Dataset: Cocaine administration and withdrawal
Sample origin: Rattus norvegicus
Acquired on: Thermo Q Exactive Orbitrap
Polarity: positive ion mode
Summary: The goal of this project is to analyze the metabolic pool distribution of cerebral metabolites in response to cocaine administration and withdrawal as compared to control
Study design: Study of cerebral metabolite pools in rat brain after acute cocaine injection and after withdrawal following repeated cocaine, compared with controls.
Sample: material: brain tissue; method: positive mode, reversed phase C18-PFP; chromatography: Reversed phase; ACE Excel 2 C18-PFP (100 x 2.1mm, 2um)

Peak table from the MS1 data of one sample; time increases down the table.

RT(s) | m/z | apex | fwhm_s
331 | 684.4 | 3.6e4 | 4
331 | 526.3 | 3.3e4 | 9
331 | 195.1 | 3.2e4 | 10
331 | 355.4 | 3.2e4 | 4
332 | 642.3 | 9.1e4 | 2
332 | 480.2 | 1.2e5 | 2
332 | 663.4 | 1.1e5 | 4
332 | 351.4 | 8.2e4 | 2
332 | 333.1 | 4.4e4 | 4
332 | 722.3 | 3.8e4 | 5
332 | 598.3 | 3.0e4 | 3
333 | 496.4 | 1.3e5 | 2
333 | 420.2 | 5.9e4 | 3
333 | 425.4 | 5.7e4 | 3
333 | 685.6 | 5.2e4 | 4
333 | 283.0 | 4.8e4 | 4
333 | 160.4 | 4.6e4 | 5
333 | 200.2 | 3.7e4 | 9
333 | 518.6 | 3.5e4 | 5
333 | 555.7 | 2.9e4 | 5
333 | 332.1 | 9.6e4 | 3
333 | 292.2 | 5.2e4 | 2
333 | 380.3 | 4.3e4 | 2
333 | 297.3 | 3.7e4 | 2
333 | 385.3 | 3.7e4 | 4
333 | 336.3 | 3.2e4 | 3
333 | 379.3 | 8.9e4 | 2
333 | 315.1 | 6.9e4 | 4
333 | 331.3 | 3.8e4 | 7
333 | 779.6 | 3.6e4 | 3
333 | 449.5 | 3.1e4 | 5
334 | 330.1 | 6.3e4 | 6
334 | 544.4 | 7.8e4 | 2
335 | 502.4 | 1.4e5 | 2
335 | 636.2 | 1.3e5 | 2
335 | 308.5 | 1.2e5 | 2
335 | 317.3 | 9.4e4 | 2
335 | 316.2 | 8.6e4 | 2
335 | 357.3 | 6.3e4 | 2
335 | 303.3 | 5.7e4 | 2
